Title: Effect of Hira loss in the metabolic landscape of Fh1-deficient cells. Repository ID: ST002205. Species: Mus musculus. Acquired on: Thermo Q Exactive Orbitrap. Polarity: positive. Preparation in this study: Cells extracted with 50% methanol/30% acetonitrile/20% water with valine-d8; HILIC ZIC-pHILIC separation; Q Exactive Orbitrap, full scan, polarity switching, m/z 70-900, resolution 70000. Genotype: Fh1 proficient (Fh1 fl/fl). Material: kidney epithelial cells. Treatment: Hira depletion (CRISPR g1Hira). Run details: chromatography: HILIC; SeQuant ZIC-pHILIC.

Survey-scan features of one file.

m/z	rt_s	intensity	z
864.784	1004	1.4e6	1
698.765	1004	1.2e6	-
185.115	1004	1.0e6	-
749.802	1004	1.0e6	-
663.847	1004	7.9e5	-
875.775	1004	7.6e5	-
789.821	1004	7.4e5	-
873.803	1004	6.7e5	-
855.766	1004	6.2e5	-
128.944	1004	6.0e5	-
186.957	1004	5.8e5	-
740.784	1004	5.7e5	-
686.330	1004	4.8e5	-
70.315	1004	4.5e5	-
848.721	1004	4.4e5	-
79.724	1004	4.3e5	-
79.647	1004	3.5e5	-
72.758	1004	2.6e5	-
842.803	1005	2.3e6	-
862.812	1005	1.8e6	1
309.203	1005	1.6e6	1
742.756	1005	1.3e6	-
601.847	1005	1.0e6	-
157.084	1005	9.6e5	-
234.905	1005	9.3e5	-
342.886	1005	7.8e5	-
350.987	1005	7.6e5	-
656.802	1005	7.2e5	-
705.838	1005	6.9e5	-
559.856	1005	6.6e5	-
426.868	1005	5.9e5	-
488.869	1005	5.6e5	-
142.967	1005	5.3e5	-
837.730	1005	5.2e5	-
823.294	1005	4.9e5	-
442.875	1005	4.8e5	-
248.931	1005	4.7e5	-
835.757	1005	4.3e5	-
751.775	1005	4.2e5	-
709.783	1005	4.1e5	-
136.087	1005	3.8e5	-
675.339	1005	3.2e5	-
227.125	1005	3.1e5	-
254.932	1005	3.0e5	-
700.768	1005	2.7e5	-
773.755	1005	2.7e5	-
638.798	1005	2.7e5	-
853.793	1006	2.3e6	1
102.974	1006	1.7e6	-
128.960	1006	1.6e6	-
341.885	1006	1.5e6	-
209.973	1006	1.4e6	-
707.811	1006	1.2e6	-
791.793	1006	1.0e6	-
833.784	1006	9.7e5	-
645.811	1006	8.1e5	-
770.313	1006	6.7e5	2
843.303	1006	6.3e5	-
667.792	1006	5.6e5	-
718.834	1006	5.6e5	-
234.928	1006	5.6e5	-
615.813	1006	5.1e5	-
717.331	1006	4.4e5	-
302.905	1006	4.0e5	-
896.285	1006	3.8e5	-
625.802	1006	3.8e5	-
531.832	1006	3.7e5	-
253.962	1006	3.5e5	-
234.933	1006	3.4e5	-
739.313	1006	3.3e5	-
866.726	1006	2.9e5	-
213.939	1006	2.6e5	-
275.914	1008	2.4e6	-
403.886	1008	1.3e6	-
104.008	1008	1.1e6	-
169.949	1008	1.0e6	-
487.868	1008	9.8e5	-
541.819	1008	7.3e5	-
274.895	1008	7.2e5	-
168.939	1008	6.9e5	-
292.921	1008	5.6e5	-
699.796	1008	4.3e5	-
572.851	1008	4.3e5	-
234.902	1008	4.3e5	-
815.748	1008	4.2e5	-
340.860	1008	4.2e5	-
834.285	1008	3.8e5	-
762.766	1008	3.7e5	-
761.796	1008	3.4e5	-
802.816	1008	3.1e5	-
359.921	1008	2.8e5	-
443.904	1008	2.7e5	-
777.798	1009	8.3e5	-
861.781	1009	8.1e5	-
830.780	1009	7.0e5	-
850.788	1009	6.5e5	-
539.847	1009	6.3e5	-
866.759	1009	5.7e5	-
466.887	1009	5.6e5	-
673.806	1009	3.8e5	-
